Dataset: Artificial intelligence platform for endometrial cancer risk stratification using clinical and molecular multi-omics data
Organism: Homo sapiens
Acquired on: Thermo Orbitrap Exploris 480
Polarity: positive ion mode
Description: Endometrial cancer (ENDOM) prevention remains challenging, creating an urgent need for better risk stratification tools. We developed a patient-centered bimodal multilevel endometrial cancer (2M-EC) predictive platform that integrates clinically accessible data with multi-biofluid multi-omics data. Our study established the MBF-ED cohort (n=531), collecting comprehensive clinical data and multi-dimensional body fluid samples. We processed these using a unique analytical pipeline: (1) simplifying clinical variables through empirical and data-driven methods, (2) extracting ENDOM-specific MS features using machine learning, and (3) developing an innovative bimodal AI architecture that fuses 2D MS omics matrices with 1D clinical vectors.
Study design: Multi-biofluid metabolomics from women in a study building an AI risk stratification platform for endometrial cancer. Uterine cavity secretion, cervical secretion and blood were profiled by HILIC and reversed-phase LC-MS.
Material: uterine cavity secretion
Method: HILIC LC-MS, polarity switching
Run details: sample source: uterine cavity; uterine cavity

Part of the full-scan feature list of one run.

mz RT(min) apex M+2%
138.091 0.78 5.1e6 -
71.050 0.78 5.1e6 -
758.569 0.79 3.7e8 -
782.569 0.79 3.3e8 -
784.583 0.79 1.7e8 -
806.569 0.79 1.0e8 -
810.600 0.79 1.0e8 30
786.599 0.79 9.1e7 -
808.584 0.79 8.2e7 -
766.574 0.79 3.1e7 -
794.605 0.79 2.7e7 -
768.589 0.79 2.6e7 -
756.553 0.79 2.5e7 -
597.900 0.79 1.5e7 -
835.603 0.79 1.1e7 -
730.537 0.79 1.1e7 -
666.427 0.79 9.3e6 -
814.559 0.79 9.2e6 -
86.060 0.79 7.9e6 -
606.387 0.79 6.4e6 -
805.557 0.79 5.8e6 -
561.398 0.79 5.5e6 -
665.423 0.80 1.3e7 -
100.076 0.80 7.4e6 -
577.371 0.80 7.0e6 -
627.534 0.80 5.2e6 -
123.055 0.81 1.9e8 -
218.212 0.81 1.1e7 -
102.128 0.81 9.4e6 -
311.269 0.82 8.0e7 -
246.243 0.85 1.3e7 -
661.461 0.89 4.6e7 -
697.489 0.90 9.3e6 -
938.689 0.90 6.3e6 -
372.293 0.91 2.7e7 -
490.858 0.92 1.6e7 -
108.056 0.92 1.3e7 -
100.076 0.92 5.6e6 -
344.262 0.93 3.6e7 -
980.709 0.93 2.3e7 -
